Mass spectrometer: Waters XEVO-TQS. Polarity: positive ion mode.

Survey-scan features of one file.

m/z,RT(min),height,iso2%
554.737,7.77,4.8e7,-
744.621,7.77,4.7e7,-
744.685,7.77,4.7e7,-
553.969,7.77,4.1e7,-
744.749,7.77,4.0e7,-
554.801,7.77,4.0e7,-
788.089,7.77,3.4e7,-
744.044,7.77,3.4e7,-
510.434,7.80,5.5e7,-
700.704,7.80,5.4e7,-
510.177,7.80,5.4e7,-
510.242,7.80,5.2e7,-
510.498,7.80,5.1e7,-
510.306,7.80,5.0e7,-
510.370,7.80,5.0e7,-
700.768,7.80,4.5e7,-
510.562,7.80,4.5e7,-
510.113,7.80,4.5e7,-
510.626,7.80,4.2e7,-
699.999,7.80,4.1e7,-
510.049,7.80,4.1e7,-
700.832,7.80,3.5e7,-
701.344,7.80,3.2e7,-
657.682,7.87,3.5e7,-
717.349,7.87,2.8e7,-
612.292,7.90,5.8e7,-
612.356,7.90,5.6e7,-
612.420,7.90,5.6e7,-
612.484,7.90,5.3e7,-
612.548,7.90,5.1e7,-
612.612,7.90,4.8e7,-
612.164,7.90,4.7e7,-
612.228,7.90,4.7e7,-
612.676,7.90,4.2e7,-
612.036,7.90,4.0e7,-
612.100,7.90,3.9e7,-
611.972,7.90,3.8e7,-
612.740,7.90,3.6e7,-
421.440,7.90,3.3e7,-
657.747,7.90,2.7e7,-
568.374,7.94,3.7e7,-
254.389,7.94,3.2e7,-
716.836,7.94,2.9e7,-
251.443,7.97,1.0e8,-
253.492,7.97,7.7e7,-
254.325,7.97,6.4e7,-
568.310,7.97,4.4e7,-
568.438,7.97,4.2e7,-
568.246,7.97,3.9e7,-
568.502,7.97,3.8e7,-
568.566,7.97,3.6e7,-
568.118,7.97,3.5e7,-
568.054,7.97,3.4e7,-
568.630,7.97,3.1e7,-
568.182,8.00,3.4e7,-
422.208,8.00,3.3e7,-
423.425,8.00,3.2e7,-
254.068,8.07,1.0e8,-
254.197,8.07,9.0e7,-
574.008,8.07,3.1e7,-
254.261,8.11,8.0e7,-
570.038,8.11,3.0e7,-
672.791,8.11,3.0e7,-
573.175,8.11,2.8e7,-
253.940,8.14,1.1e8,-
253.876,8.14,1.1e8,-
253.684,8.14,1.1e8,-
253.812,8.14,1.0e8,-
252.340,8.14,9.9e7,-
253.620,8.14,9.4e7,-
252.404,8.14,5.3e7,-
253.428,8.14,4.7e7,-
278.593,8.14,4.6e7,-
279.297,8.14,4.6e7,-
252.468,8.14,4.3e7,-
171.848,8.14,4.1e7,-
654.481,8.14,4.1e7,-
655.378,8.14,4.1e7,-
849.418,8.14,4.0e7,-
849.546,8.14,3.7e7,-
573.944,8.14,3.6e7,-
699.935,8.14,3.4e7,-
572.087,8.14,3.3e7,-
572.023,8.14,3.3e7,-
848.970,8.14,3.1e7,-
627.913,8.14,3.0e7,-
628.681,8.14,3.0e7,-
717.093,8.14,3.0e7,-
849.738,8.14,2.9e7,-
569.846,8.14,2.9e7,-
565.173,8.14,2.7e7,-
253.556,8.17,8.3e7,-
278.849,8.17,6.3e7,-
278.913,8.17,6.2e7,-
278.977,8.17,6.0e7,-
279.169,8.17,5.9e7,-
278.721,8.17,5.6e7,-
172.168,8.17,4.1e7,-
171.656,8.17,4.0e7,-
849.290,8.17,3.9e7,-
849.354,8.17,3.9e7,-
172.232,8.17,3.9e7,-
849.610,8.17,3.9e7,-
279.361,8.17,3.8e7,-
278.529,8.17,3.8e7,-
571.959,8.17,3.6e7,-
849.098,8.17,3.6e7,-
171.528,8.17,3.5e7,-
571.703,8.17,3.5e7,-
571.831,8.17,3.4e7,-
571.767,8.17,3.3e7,-
849.674,8.17,3.3e7,-
571.895,8.17,3.1e7,-
569.910,8.17,2.8e7,-
278.785,8.21,6.6e7,-
279.105,8.21,6.6e7,-
279.041,8.21,6.1e7,-
279.233,8.21,5.5e7,-
278.657,8.21,5.2e7,-
171.912,8.21,4.4e7,-
172.040,8.21,4.3e7,-
171.784,8.21,4.0e7,-
171.976,8.21,4.0e7,-
171.720,8.21,4.0e7,-
715.940,8.21,3.9e7,-
849.226,8.21,3.7e7,-
760.817,8.21,3.6e7,-
761.137,8.21,3.3e7,-
362.471,8.24,1.0e8,-
363.304,8.24,9.9e7,-
363.368,8.24,7.1e7,-
363.432,8.24,5.1e7,-
172.104,8.24,4.0e7,-
849.482,8.24,3.8e7,-
171.592,8.24,3.7e7,-
571.511,8.24,3.4e7,-
761.201,8.28,3.7e7,-
363.496,8.28,3.7e7,-
803.966,8.28,3.6e7,-
499.614,8.28,3.5e7,-
761.009,8.28,3.3e7,-
655.442,8.28,3.2e7,-
499.294,8.31,4.0e7,-
761.265,8.31,3.7e7,-
469.266,8.34,9.9e7,-
700.063,8.38,1.1e8,-
788.089,8.38,9.3e7,-
521.638,8.38,4.7e7,-
543.277,8.38,4.4e7,-
543.213,8.38,3.8e7,-
536.235,8.41,1.1e8,-
536.171,8.41,1.1e8,-
656.786,8.41,1.1e8,-
656.274,8.41,1.1e8,-
656.210,8.41,1.0e8,-
536.299,8.41,1.0e8,-
656.850,8.41,9.8e7,-
656.146,8.41,9.8e7,-
362.407,8.41,9.6e7,-
656.082,8.41,9.5e7,-
656.018,8.41,9.2e7,-
656.978,8.41,8.7e7,-
536.363,8.41,8.7e7,-
656.914,8.41,8.7e7,-
657.106,8.41,8.6e7,-
657.234,8.41,8.1e7,-
536.427,8.41,7.6e7,-
657.362,8.41,6.9e7,-
655.954,8.41,6.4e7,-
657.426,8.41,6.2e7,-
657.490,8.41,6.0e7,-
657.618,8.41,5.6e7,-
657.554,8.41,5.4e7,-
657.682,8.41,4.9e7,-
655.890,8.41,4.2e7,-
551.280,8.41,4.1e7,-
805.374,8.41,3.7e7,-
520.997,8.41,3.7e7,-
543.085,8.41,3.6e7,-
362.279,8.45,1.0e8,-
145.849,8.45,4.0e7,-
520.933,8.45,3.8e7,-
565.685,8.45,3.3e7,-
499.486,8.48,4.7e7,-
146.041,8.48,4.0e7,-
543.149,8.48,3.9e7,-
543.469,8.51,4.7e7,-
521.702,8.51,4.3e7,-
543.661,8.51,3.9e7,-
145.913,8.51,3.8e7,-
849.226,8.51,3.8e7,-
761.073,8.51,3.5e7,-
849.418,8.51,3.2e7,-
145.593,8.51,3.2e7,-
732.201,8.55,4.2e7,-
543.725,8.55,4.2e7,-
358.310,8.55,4.1e7,-
521.061,8.55,4.1e7,-
805.118,8.55,3.8e7,-
805.182,8.55,3.6e7,-
